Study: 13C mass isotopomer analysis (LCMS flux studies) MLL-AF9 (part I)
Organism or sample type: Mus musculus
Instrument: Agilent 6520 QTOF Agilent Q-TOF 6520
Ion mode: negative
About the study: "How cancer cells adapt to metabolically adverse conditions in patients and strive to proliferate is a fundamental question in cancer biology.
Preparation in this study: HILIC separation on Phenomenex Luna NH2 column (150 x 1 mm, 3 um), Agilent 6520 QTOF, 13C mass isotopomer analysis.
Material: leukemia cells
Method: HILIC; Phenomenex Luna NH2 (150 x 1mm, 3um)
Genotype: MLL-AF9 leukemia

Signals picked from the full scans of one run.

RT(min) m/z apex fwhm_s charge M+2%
8.74 599.231 1.8e3 11 - -
8.74 260.977 1.6e3 21 - -
8.74 262.976 1.2e3 6 - -
8.74 466.172 1.2e3 11 - -
8.76 218.994 2.1e3 22 - -
8.76 844.576 1.6e3 30 - -
8.76 445.134 1.6e3 8 - -
8.76 144.029 1.5e3 39 - -
8.76 130.083 1.2e3 51 - -
8.77 538.314 2.3e3 19 - -
8.77 258.027 1.4e3 18 - -
8.77 199.067 1.3e3 6 - -
8.79 230.113 1.5e3 54 - -
8.79 790.553 1.4e3 10 - -
8.81 119.035 3.9e3 125 - -
8.81 520.265 2.5e3 17 1 -
8.81 345.092 1.5e3 10 - -
8.82 828.600 3.8e3 110 - -
8.82 849.629 1.5e3 14 - -
8.82 193.052 1.2e3 40 - -
8.84 838.528 4.0e3 32 - -
8.87 174.087 2.9e3 39 - -
8.89 782.515 3.0e3 18 - -
8.91 365.135 5.1e3 30 1 -
8.91 465.151 3.5e3 20 - -
8.91 251.103 1.6e3 36 - -
8.92 747.515 4.2e3 176 - -
8.92 199.070 1.7e3 21 - -
8.94 781.549 3.2e3 152 - -
8.96 326.035 1.4e3 20 - -
8.97 676.458 2.5e3 43 - -
8.99 327.034 2.6e3 6 - -
8.99 762.531 1.7e3 15 1 -
8.99 254.079 1.3e3 36 - -
9.01 811.525 2.7e3 130 - -
9.01 406.157 2.6e3 174 - -
9.01 497.267 2.1e3 12 1 -
9.01 129.087 1.7e3 26 - -
9.01 844.582 1.2e3 15 - -
9.02 790.553 1.4e3 13 - -
9.02 945.509 1.2e3 68 - -
9.04 943.510 2.0e3 119 - -
9.04 599.230 1.9e3 51 - -
9.06 849.629 1.7e3 8 - -
9.06 423.090 1.3e3 46 - -
9.07 407.156 1.3e3 98 - -
9.07 790.563 1.3e3 82 - -
9.09 871.677 1.4e3 20 - -
9.11 805.571 3.4e3 150 - -
9.11 322.076 1.8e3 38 - -
9.11 289.058 1.8e3 61 - -
9.11 443.237 1.6e3 7 - -
9.14 271.099 2.4e3 106 - -
9.14 893.494 1.9e3 103 1 -
9.14 176.047 1.3e3 26 - -
9.17 129.089 1.4e3 57 - -
9.19 806.563 3.2e3 165 - -
9.19 846.627 1.3e3 9 - -
9.21 820.556 1.2e3 39 - -
9.22 466.153 1.5e3 8 - -
9.22 326.032 1.4e3 11 - -
9.24 178.050 5.3e3 45 - -
9.24 345.091 2.1e3 35 - -
9.24 846.642 1.8e3 125 - -
9.26 401.048 1.3e3 29 - -
9.29 571.496 1.9e3 99 - -
9.29 193.045 1.8e3 20 - -
9.32 134.059 2.0e3 50 - -
9.34 70.030 3.2e3 24 - -
9.34 235.180 2.0e3 242 - -
9.36 838.529 3.4e3 29 - -
9.39 285.096 3.2e3 35 - -
9.39 326.036 1.7e3 10 - -
9.42 95.025 3.6e3 26 - -
9.42 868.411 2.0e3 79 - -
9.42 822.562 1.3e3 39 - -
9.44 344.144 2.2e3 23 - -
9.44 133.050 2.0e3 28 - -
9.44 176.050 1.8e3 33 - -
9.44 391.288 1.6e3 22 - -
9.46 773.526 1.4e3 60 - -
9.46 445.219 1.2e3 16 - -
9.47 164.037 1.8e3 39 - -
9.49 689.494 2.3e3 160 - -
9.49 509.224 1.7e3 50 - -
9.51 211.000 2.6e3 65 - -
9.51 829.608 1.7e3 88 - -
9.51 115.029 1.3e3 25 - -
9.52 189.084 1.8e3 40 - -
9.52 696.177 1.4e3 142 - -
9.54 116.034 1.8e3 53 - -
9.57 274.051 1.8e3 54 - -
9.59 767.541 1.2e3 30 - -
9.62 599.237 1.7e3 92 - -
9.62 326.038 1.6e3 17 - -
9.62 763.564 1.3e3 86 - -
9.66 185.057 1.8e3 46 - -
9.66 388.133 1.3e3 22 - -
9.69 193.039 2.5e3 41 - -
9.71 749.528 1.9e3 69 - -
